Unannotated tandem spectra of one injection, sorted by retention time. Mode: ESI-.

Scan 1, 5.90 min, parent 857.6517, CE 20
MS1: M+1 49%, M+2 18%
255.235 <19>
279.240 <21>
293.913 <35>
347.277 <100>
353.328 <28>
797.608 <30>
797.701 <25>

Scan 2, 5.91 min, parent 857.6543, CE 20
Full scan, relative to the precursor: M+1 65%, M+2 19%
153.001 <100>
218.914 <46>
433.122 <44>
630.154 <87>
630.307 <33>
770.564 <43>

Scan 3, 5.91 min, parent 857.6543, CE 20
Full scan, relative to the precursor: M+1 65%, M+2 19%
249.978 <47>
255.234 <100>
277.221 <42>
509.359 <42>
586.897 <44>
798.587 <56>
857.642 <84>

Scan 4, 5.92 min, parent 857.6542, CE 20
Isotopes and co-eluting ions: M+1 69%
152.996 <33>
284.261 <36>
316.874 <18>
354.340 <41>
367.355 <23>
770.558 <15>
857.648 <100>

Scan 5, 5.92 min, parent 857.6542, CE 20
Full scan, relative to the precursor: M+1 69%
134.892 <69>
176.905 <100>
180.845 <40>
255.218 <67>
792.356 <76>

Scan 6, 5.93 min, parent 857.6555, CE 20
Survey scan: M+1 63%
101.853 <67>
249.947 <77>
279.236 <46>
311.982 <87>
594.318 <100>

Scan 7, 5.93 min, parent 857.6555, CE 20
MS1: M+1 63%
269.234 <100>
353.342 <32>
398.788 <39>
488.275 <35>
491.328 <60>
508.323 <29>
796.250 <34>
857.654 <63>

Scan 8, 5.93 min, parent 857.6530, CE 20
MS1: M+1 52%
279.232 <57>
508.332 <43>
538.198 <100>
590.682 <64>
745.375 <45>
797.443 <71>
857.658 <48>

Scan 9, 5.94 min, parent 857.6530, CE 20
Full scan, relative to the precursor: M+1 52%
160.930 <22>
255.216 <41>
255.234 <100>
353.346 <24>
490.337 <33>
769.585 <54>

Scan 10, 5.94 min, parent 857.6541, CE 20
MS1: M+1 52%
372.112 <100>
732.836 <35>

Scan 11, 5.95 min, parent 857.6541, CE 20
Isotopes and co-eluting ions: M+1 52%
133.821 <54>
291.072 <46>
430.136 <100>
857.644 <54>

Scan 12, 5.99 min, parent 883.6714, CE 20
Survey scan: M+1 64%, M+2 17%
101.025 <39>
172.200 <26>
337.010 <72>
340.306 <29>
381.379 <75>
417.233 <32>
529.133 <55>
722.677 <58>
826.610 <100>
837.377 <29>
883.678 <61>

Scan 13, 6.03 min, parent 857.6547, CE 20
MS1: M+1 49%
137.157 <15>
139.046 <14>
234.063 <33>
241.937 <17>
452.917 <23>
770.619 <100>
794.635 <27>
827.598 <14>
835.621 <18>
847.663 <26>
848.624 <40>
849.657 <21>

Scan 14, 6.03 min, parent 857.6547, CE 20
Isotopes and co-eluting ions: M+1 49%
857.648 <100>

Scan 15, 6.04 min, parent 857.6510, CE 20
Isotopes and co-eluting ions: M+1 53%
225.005 <36>
354.348 <42>
425.059 <34>
503.135 <36>
798.620 <45>
857.651 <100>

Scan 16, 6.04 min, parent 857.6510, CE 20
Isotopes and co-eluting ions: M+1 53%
157.817 <71>
180.843 <100>
210.051 <43>
266.903 <64>
515.321 <98>
707.430 <55>
849.933 <52>

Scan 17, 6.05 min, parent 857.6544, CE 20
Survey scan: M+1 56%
279.233 <100>
770.561 <78>

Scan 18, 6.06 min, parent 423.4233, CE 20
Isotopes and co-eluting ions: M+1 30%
423.420 <100>

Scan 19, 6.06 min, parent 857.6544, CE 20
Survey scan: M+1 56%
255.231 <100>
424.434 <95>

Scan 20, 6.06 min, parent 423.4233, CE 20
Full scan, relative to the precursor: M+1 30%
304.101 <1>
407.433 <1>
423.423 <100>

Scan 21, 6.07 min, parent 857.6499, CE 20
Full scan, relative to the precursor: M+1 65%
353.318 <96>
353.353 <100>
533.226 <100>
680.138 <76>
743.964 <72>

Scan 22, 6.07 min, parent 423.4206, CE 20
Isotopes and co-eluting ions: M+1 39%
102.647 <2>
362.902 <2>
423.416 <100>

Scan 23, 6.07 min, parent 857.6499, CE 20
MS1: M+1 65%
116.928 <80>
279.222 <100>

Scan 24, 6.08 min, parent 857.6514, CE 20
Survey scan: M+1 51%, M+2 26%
143.169 <45>
152.997 <41>
307.938 <45>
435.224 <34>
578.307 <100>
631.292 <46>
842.836 <32>
847.627 <66>
849.837 <61>

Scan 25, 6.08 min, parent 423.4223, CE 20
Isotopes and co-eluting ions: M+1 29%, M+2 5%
176.845 <2>
322.784 <5>
423.422 <100>

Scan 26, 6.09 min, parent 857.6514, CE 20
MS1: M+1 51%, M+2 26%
222.523 <51>
391.219 <46>
507.374 <64>
857.664 <100>

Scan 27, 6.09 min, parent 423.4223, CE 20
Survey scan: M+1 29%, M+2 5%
306.678 <7>
423.421 <100>

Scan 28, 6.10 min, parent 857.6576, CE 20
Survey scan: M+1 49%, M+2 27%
112.047 <38>
112.069 <36>
137.007 <34>
159.978 <27>
166.964 <26>
826.612 <27>
826.657 <34>
848.632 <24>
857.652 <100>

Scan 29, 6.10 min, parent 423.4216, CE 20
178.843 <7>
423.421 <100>

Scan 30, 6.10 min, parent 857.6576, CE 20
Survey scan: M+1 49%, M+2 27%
225.429 <26>
265.907 <22>
279.225 <100>
433.234 <60>

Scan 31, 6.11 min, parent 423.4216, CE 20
177.228 <4>
178.842 <5>
423.422 <100>

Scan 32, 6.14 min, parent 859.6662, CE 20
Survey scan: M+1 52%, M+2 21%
295.873 <29>
790.378 <28>
859.658 <100>

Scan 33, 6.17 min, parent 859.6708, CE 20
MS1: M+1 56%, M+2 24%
255.241 <7>
280.231 <6>
857.630 <6>
859.678 <100>

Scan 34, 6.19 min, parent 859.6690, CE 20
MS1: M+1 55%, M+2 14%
124.028 <14>
255.225 <8>
317.889 <9>
681.439 <12>
686.631 <8>
799.555 <24>
799.623 <10>
857.943 <10>
859.679 <100>

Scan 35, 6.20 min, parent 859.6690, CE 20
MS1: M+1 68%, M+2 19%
771.549 <20>
859.663 <100>

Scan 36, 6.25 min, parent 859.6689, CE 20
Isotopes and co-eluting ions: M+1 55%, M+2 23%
146.719 <100>

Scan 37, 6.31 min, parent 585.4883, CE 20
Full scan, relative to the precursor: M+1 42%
105.040 <3>
133.030 <15>
175.044 <2>
177.017 <3>
178.035 <3>
204.118 <2>
247.088 <6>
261.119 <3>
289.151 <5>
332.185 <2>
359.211 <3>
570.462 <73>
571.464 <32>
572.467 <6>
585.488 <100>

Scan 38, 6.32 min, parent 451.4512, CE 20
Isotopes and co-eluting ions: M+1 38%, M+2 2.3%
180.840 <2>
451.456 <100>

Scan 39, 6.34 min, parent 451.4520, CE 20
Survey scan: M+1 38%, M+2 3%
222.153 <2>
297.984 <2>
308.839 <1>
384.297 <3>
451.457 <100>

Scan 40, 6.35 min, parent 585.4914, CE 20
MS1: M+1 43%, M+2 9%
133.028 <10>
134.036 <3>
177.020 <6>
178.031 <3>
570.466 <61>
571.465 <27>
572.471 <7>
585.489 <100>

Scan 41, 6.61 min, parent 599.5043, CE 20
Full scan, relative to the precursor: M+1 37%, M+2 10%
133.027 <19>
147.033 <2>
178.020 <7>
275.126 <1>
315.812 <2>
345.226 <2>
485.360 <3>
514.393 <6>
584.486 <50>
585.481 <7>
585.522 <4>
586.488 <12>
589.596 <2>
599.503 <100>

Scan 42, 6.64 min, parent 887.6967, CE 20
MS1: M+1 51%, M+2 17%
176.849 <38>
283.271 <26>
313.149 <82>
313.207 <28>
376.213 <32>
887.696 <100>

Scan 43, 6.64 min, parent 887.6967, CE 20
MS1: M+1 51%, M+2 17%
176.842 <26>
283.252 <33>
415.241 <45>
504.305 <64>
887.699 <100>

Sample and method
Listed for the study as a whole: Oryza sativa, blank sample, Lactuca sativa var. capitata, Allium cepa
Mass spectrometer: Waters Xevo G2 Q-Tof
This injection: cultivar: Danshaku; organism: Solanum tuberosum; tissue: subterranean tuber epidermis
Dataset: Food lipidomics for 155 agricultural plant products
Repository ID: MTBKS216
